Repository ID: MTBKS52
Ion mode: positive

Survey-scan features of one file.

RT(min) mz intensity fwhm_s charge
17.45 484.473 4.6e1 4 -
17.45 545.474 4.0e1 14 -
17.45 425.356 3.6e1 5 -
17.45 938.747 2.7e1 4 -
17.45 481.451 2.3e1 3 -
17.45 456.459 1.9e1 6 -
17.45 385.295 1.7e1 5 -
17.45 1074.764 1.5e1 6 -
17.46 702.679 6.9e1 4 -
17.46 692.697 6.9e1 4 -
17.46 645.587 6.3e1 3 -
17.46 684.629 6.0e1 24 -
17.46 482.458 4.9e1 14 -
17.46 559.492 4.6e1 8 -
17.46 712.656 3.6e1 4 -
17.46 701.672 3.4e1 2 -
17.46 480.453 3.4e1 6 -
17.46 796.780 2.4e1 3 -
17.46 729.722 2.2e1 6 -
17.46 491.431 2.0e1 8 -
17.47 587.526 6.1e1 4 -
17.47 641.576 5.8e1 4 -
17.47 680.700 5.6e1 4 -
17.47 466.428 3.6e1 4 -
17.47 514.525 3.5e1 12 -
17.47 711.635 3.1e1 4 -
17.47 502.436 2.2e1 6 -
17.47 452.414 1.9e1 5 -
17.48 549.510 6.3e1 6 -
17.48 494.462 5.7e1 7 -
17.48 691.677 5.6e1 5 -
17.48 838.823 4.4e1 5 -
17.48 487.361 4.4e1 5 -
17.48 738.666 3.2e1 3 -
17.48 766.709 2.3e1 6 -
17.48 355.274 2.3e1 4 -
17.48 748.763 2.1e1 5 -
17.49 700.661 6.7e1 27 -
17.49 611.620 6.0e1 9 -
17.49 598.608 5.8e1 7 -
17.49 712.668 4.3e1 10 -
17.49 802.774 4.0e1 4 -
17.49 605.904 3.7e1 7 -
17.49 726.683 3.7e1 10 -
17.49 1110.773 2.1e1 6 -
17.50 628.563 6.8e1 4 -
17.50 514.513 3.6e1 4 -
17.50 570.475 3.5e1 7 -
17.50 520.477 6.9e1 10 -
17.50 685.624 3.8e1 7 -
17.50 530.462 3.6e1 5 -
17.50 499.505 2.5e1 4 -
17.50 611.497 2.4e1 5 -
17.50 472.482 1.8e1 4 -
17.51 702.848 6.9e1 5 -
17.51 716.691 5.7e1 19 -
17.51 679.685 5.5e1 4 -
17.51 655.586 5.2e1 4 -
17.51 484.485 4.6e1 5 -
17.51 470.467 2.8e1 12 -
17.51 796.748 2.5e1 8 -
17.51 743.715 2.5e1 3 -
17.52 657.601 6.2e1 5 -
17.52 557.454 4.9e1 7 -
17.52 705.683 4.9e1 5 -
17.52 506.464 4.6e1 12 -
17.52 625.642 4.4e1 9 -
17.52 545.478 4.2e1 6 -
17.52 500.512 4.1e1 6 -
17.52 906.819 3.8e1 4 -
17.52 466.437 2.8e1 7 -
17.53 551.528 7.2e1 19 -
17.53 615.550 6.3e1 9 -
17.53 561.504 5.3e1 9 -
17.53 509.482 3.9e1 13 -
17.53 584.502 3.7e1 5 -
17.53 495.469 3.4e1 5 -
17.53 505.445 2.8e1 4 -
17.53 742.704 2.7e1 4 -
17.53 877.841 2.0e1 10 -
17.53 1013.823 1.7e1 3 -
17.53 755.711 1.7e1 7 -
17.54 583.590 6.4e1 5 -
17.54 549.514 5.9e1 6 -
17.54 558.498 5.8e1 7 -
17.54 838.834 5.4e1 4 -
17.54 401.943 4.4e1 7 -
17.54 640.561 4.0e1 4 -
17.54 507.462 3.3e1 16 -
17.54 809.848 3.1e1 4 -
17.54 735.771 2.5e1 5 -
17.54 543.557 1.8e1 4 -
17.55 619.593 7.3e1 5 -
17.55 686.646 7.1e1 20 -
17.55 532.479 6.6e1 19 -
17.55 665.658 6.2e1 13 -
17.55 685.428 5.5e1 10 -
17.55 718.702 5.3e1 5 -
17.55 469.927 4.9e1 4 -
17.55 802.789 4.8e1 4 -
17.55 401.936 3.6e1 5 -
17.55 677.550 2.7e1 5 -
17.55 486.505 2.3e1 4 -
17.55 481.447 1.7e1 4 -
17.55 656.595 7.1e1 4 -
17.55 671.611 4.8e1 12 -
17.55 478.432 4.2e1 5 -
17.55 748.745 3.7e1 6 -
17.55 513.409 2.9e1 5 -
17.55 326.874 2.8e1 6 -
17.55 530.825 2.7e1 5 -
17.55 102.088 2.4e1 5 -
17.55 454.444 1.8e1 3 -
17.56 613.548 5.8e1 7 -
17.56 512.511 5.8e1 4 -
17.56 698.651 5.1e1 6 -
17.56 519.461 4.2e1 7 -
17.56 480.454 3.3e1 7 -
17.56 543.465 3.1e1 4 -
17.56 742.488 2.7e1 8 -
17.56 695.502 2.5e1 3 -
17.56 483.465 2.4e1 4 -
17.56 393.295 2.4e1 5 -
17.56 1142.708 1.4e1 8 -
17.57 586.521 7.2e1 8 -
17.57 688.651 6.7e1 5 -
17.57 555.555 5.5e1 8 -
17.57 484.479 4.1e1 8 -
17.57 497.482 2.8e1 8 -
17.57 480.444 2.7e1 7 -
17.57 478.427 2.5e1 8 -
17.57 341.268 2.1e1 6 -
17.57 465.418 1.7e1 4 -
17.58 683.625 3.5e1 6 -
17.58 505.435 2.5e1 5 -
17.58 745.705 2.3e1 5 -
17.58 766.716 2.2e1 5 -
17.58 663.429 1.6e1 5 -
17.59 627.551 5.6e1 6 -
17.59 612.536 3.8e1 4 -
17.59 452.412 2.5e1 4 -
17.60 668.612 5.3e1 4 -
17.60 570.599 3.9e1 4 -
17.60 447.902 3.2e1 9 -
17.60 243.940 2.6e1 4 -
17.60 529.438 2.3e1 4 -
17.61 413.271 5.2e1 3 -
17.61 599.524 4.9e1 9 -
17.61 625.525 3.5e1 5 -
17.61 721.567 1.7e1 5 -
17.61 637.629 5.5e1 2 -
17.61 751.519 2.0e1 9 -
17.62 102.127 6.9e1 4 -
17.62 802.771 5.8e1 7 -
17.62 766.707 2.5e1 4 -
17.62 1013.806 2.4e1 3 -
17.62 841.788 2.3e1 5 -
17.63 692.681 7.2e1 3 -
17.63 357.262 2.0e1 5 -
17.64 526.531 6.5e1 7 -
17.64 732.719 4.8e1 4 -
17.64 870.771 4.5e1 7 -
17.64 1382.731 3.8e1 8 -
17.64 695.610 3.4e1 4 -
17.64 703.856 2.4e1 5 -
17.64 1217.756 2.0e1 3 -
17.65 657.598 5.4e1 6 -
17.65 682.619 5.0e1 5 -
17.65 605.893 4.2e1 7 -
17.65 877.841 4.0e1 12 -
17.65 521.469 3.9e1 5 -
17.65 938.757 3.9e1 10 -
17.65 573.501 3.9e1 4 -
17.65 685.610 3.8e1 4 -
17.65 1315.728 1.9e1 5 -
17.65 491.425 1.7e1 4 -
17.65 1280.714 1.7e1 5 -
17.66 1178.762 6.9e1 8 -
17.66 1246.734 5.8e1 7 -
17.66 628.579 5.5e1 4 -
17.66 544.484 4.2e1 4 -
17.66 707.719 3.7e1 4 -
17.66 1142.722 3.4e1 10 -
17.66 708.516 3.0e1 5 -
17.66 719.719 2.8e1 6 -
17.66 598.512 2.7e1 5 -
17.66 975.794 2.4e1 5 -
17.66 462.837 2.0e1 3 -
17.66 601.529 5.8e1 4 -
17.66 809.847 5.2e1 8 -
17.66 1074.739 4.9e1 14 -
17.66 558.483 4.3e1 5 -
17.66 1149.781 3.3e1 7 -
17.66 744.737 3.0e1 4 -
17.66 583.486 2.2e1 5 -
17.66 264.930 1.8e1 4 -
17.66 1144.789 1.7e1 6 -
17.67 1314.750 4.7e1 3 -
17.67 679.678 3.8e1 4 -
17.67 945.821 3.6e1 8 -
17.67 712.652 3.6e1 6 -
17.67 1013.837 3.1e1 5 -
17.67 990.774 1.8e1 7 -
17.68 802.783 6.4e1 9 -
17.68 510.503 5.9e1 6 -
17.68 741.860 5.5e1 13 -
17.68 696.641 5.0e1 8 -
17.68 558.490 4.5e1 5 -
17.68 1450.704 3.5e1 6 -
17.68 504.450 3.2e1 14 -
17.68 242.921 3.2e1 5 -
17.68 854.799 1.9e1 5 -
17.69 689.664 5.8e1 12 -
17.69 498.502 3.9e1 3 -
17.69 907.822 3.8e1 7 -
17.69 742.705 3.7e1 6 -
17.69 1081.798 3.2e1 6 -
17.69 740.837 2.1e1 5 -
17.69 871.768 1.9e1 5 -
17.70 659.615 6.8e1 6 -
17.70 651.652 6.6e1 11 -
17.70 469.920 5.9e1 15 -
17.70 673.878 5.4e1 13 -
17.70 597.607 5.2e1 8 -
17.70 535.501 4.5e1 7 -
17.70 537.900 4.3e1 6 -
17.70 555.568 3.7e1 5 -
17.70 497.477 2.3e1 6 -
17.71 614.561 6.7e1 11 -
17.71 611.613 6.0e1 3 -
17.71 583.588 5.1e1 6 -
17.71 715.657 3.8e1 4 -
17.71 694.478 3.5e1 4 -
17.71 540.423 1.9e1 4 -
17.72 603.548 7.3e1 11 -
17.72 617.567 7.3e1 6 -
17.72 601.538 6.5e1 4 -
17.72 535.487 6.0e1 6 -
17.72 586.528 5.8e1 8 -
17.72 572.507 5.2e1 8 -
17.72 870.762 4.5e1 4 -
17.72 613.523 4.3e1 7 -
17.72 482.466 3.3e1 8 -
17.72 1278.689 2.6e1 9 -
17.72 1285.759 2.2e1 3 -
17.72 803.808 1.8e1 6 -
17.72 1247.774 1.4e1 3 -
17.72 1194.753 1.4e1 4 -
17.72 645.598 7.2e1 10 -
17.72 692.675 7.1e1 7 -
17.72 734.761 6.5e1 6 -
17.72 691.677 4.9e1 9 -
17.72 556.480 3.7e1 5 -
17.72 401.936 3.7e1 9 -
17.72 517.439 2.8e1 5 -
17.72 651.859 1.7e1 6 -
17.73 581.568 7.3e1 8 -
17.73 651.639 7.3e1 4 -
17.73 663.648 7.2e1 9 -
17.73 657.591 6.6e1 4 -
17.73 545.479 3.8e1 9 -
17.73 571.490 3.7e1 3 -
17.73 744.718 3.5e1 5 -
17.73 378.902 1.6e1 2 -
17.74 518.468 4.2e1 7 -
17.74 523.496 4.1e1 5 -
17.74 537.913 3.9e1 6 -
17.74 685.638 3.8e1 4 -
17.74 406.330 3.7e1 10 -
17.74 519.460 3.2e1 4 -
17.74 796.776 2.4e1 3 -
17.74 772.726 2.2e1 5 -
17.74 502.429 2.2e1 6 -
17.75 522.498 7.0e1 12 -
17.75 704.686 7.0e1 9 -
17.75 670.613 6.4e1 11 -
17.75 561.509 6.3e1 6 -
17.75 573.499 5.6e1 6 -
17.75 547.491 5.0e1 28 -
17.75 720.710 5.0e1 7 -
17.75 698.659 4.7e1 6 -
17.75 521.479 3.8e1 7 -
17.75 1006.748 3.1e1 6 -
17.75 738.684 2.6e1 3 -
17.76 575.521 7.3e1 8 -
17.76 539.516 7.2e1 6 -
17.76 563.525 6.4e1 9 -
17.76 512.505 5.9e1 3 -
17.76 655.590 5.3e1 6 -
17.76 511.503 4.2e1 6 -
17.76 519.451 3.3e1 5 -
17.76 713.673 2.5e1 6 -
17.76 355.277 1.8e1 5 -
17.76 313.230 1.8e1 3 -
17.77 628.565 7.3e1 4 -
17.77 718.715 5.9e1 12 -
17.77 669.604 5.2e1 11 -
17.77 533.469 5.1e1 2 -
17.77 413.271 4.2e1 6 -
17.77 527.523 3.5e1 5 -
17.77 570.473 2.2e1 4 -
17.77 565.539 7.3e1 13 -
17.77 686.635 7.2e1 8 -
17.77 730.705 5.7e1 5 -
17.77 714.675 5.1e1 12 -
17.77 492.452 3.7e1 5 -
17.77 326.877 2.5e1 7 -
17.77 479.424 1.6e1 6 -
17.78 661.623 7.3e1 4 -
17.78 567.551 7.1e1 8 -
17.78 657.600 5.4e1 2 -
17.78 506.456 4.4e1 4 -
17.78 746.732 4.0e1 9 -
17.78 470.476 1.9e1 4 -
17.79 520.480 7.4e1 7 -
17.79 553.547 6.6e1 7 -
17.79 512.513 5.0e1 3 -
17.79 105.956 3.5e1 8 -
17.79 530.461 3.4e1 4 -
17.79 341.256 2.0e1 3 -
17.80 725.661 2.8e1 4 -
17.82 152.954 6.9e1 2 -
17.82 103.507 6.7e1 2 -
17.82 104.506 4.2e1 2 -
17.83 375.788 6.6e1 3 -
17.83 422.790 6.1e1 2 -
17.83 108.961 4.3e1 3 -
17.83 566.714 3.9e1 4 -
17.83 497.715 1.9e1 2 -
17.83 139.926 4.4e1 3 -
17.83 124.960 3.6e1 4 -
17.83 508.695 2.9e1 4 -
17.84 246.866 4.5e1 3 -
17.84 391.792 4.2e1 2 -
17.84 178.989 3.3e1 4 -
17.84 158.002 2.7e1 5 -
17.84 456.746 1.4e1 6 -
17.84 461.732 1.3e1 5 -
17.85 126.966 5.3e1 4 -
17.85 110.519 4.5e1 13 -
17.85 117.936 3.1e1 12 -
17.88 254.914 6.5e1 3 -
17.88 341.804 2.5e1 4 -
17.88 124.954 1.8e1 4 -
17.88 293.857 6.7e1 5 -
17.88 239.889 5.7e1 4 -
17.88 163.991 2.8e1 7 -
17.88 377.786 2.1e1 3 -
17.88 153.003 2.0e1 4 -
17.88 458.735 1.7e1 6 -
17.89 294.858 5.1e1 5 -
17.89 279.861 1.7e1 4 -
17.89 411.778 1.7e1 5 -
17.89 212.884 1.2e1 3 -
17.90 299.897 5.1e1 3 -
17.90 248.859 2.1e1 4 -
17.90 143.921 1.2e1 4 -
17.91 109.020 2.2e1 11 -
17.91 257.891 1.6e1 4 -
17.92 112.958 7.3e1 4 -
17.92 129.955 2.5e1 4 -
17.92 180.987 2.2e1 5 -
17.92 127.963 2.1e1 5 -
17.93 155.981 3.1e1 3 -
17.94 183.985 2.4e1 3 -
17.94 127.452 1.9e1 7 -
17.94 148.469 1.8e1 8 -
17.94 683.605 1.2e1 4 -
17.95 171.992 7.0e1 15 -
17.95 149.950 6.1e1 6 -
17.95 494.749 1.4e1 4 -
17.96 210.923 6.4e1 6 -
17.96 223.910 3.4e1 4 -
17.96 275.891 3.4e1 6 -
17.96 309.843 2.8e1 6 -
17.96 199.981 2.4e1 3 -
17.96 472.755 1.6e1 4 -
17.96 335.875 1.6e1 4 -
17.96 102.507 1.4e1 6 -
17.96 206.427 1.3e1 5 -
17.96 525.704 1.2e1 6 -
17.97 387.827 2.2e1 7 -
17.97 134.474 1.5e1 3 -
17.98 127.457 1.9e1 5 -
17.98 105.958 1.6e1 8 -
17.98 574.673 1.3e1 5 -
17.99 386.831 5.4e1 11 -
17.99 241.392 2.1e1 3 -
17.99 351.866 1.9e1 3 -
17.99 423.782 1.5e1 5 -
18.00 305.865 6.6e1 10 -
18.00 165.444 5.6e1 4 -
18.00 155.986 3.4e1 4 -
18.00 184.988 2.4e1 4 -
18.00 133.968 2.3e1 6 -
18.00 607.641 2.0e1 9 -
18.00 375.787 1.5e1 4 -
18.01 410.774 3.7e1 4 -
18.01 131.972 2.6e1 5 -
18.01 125.469 2.6e1 11 -
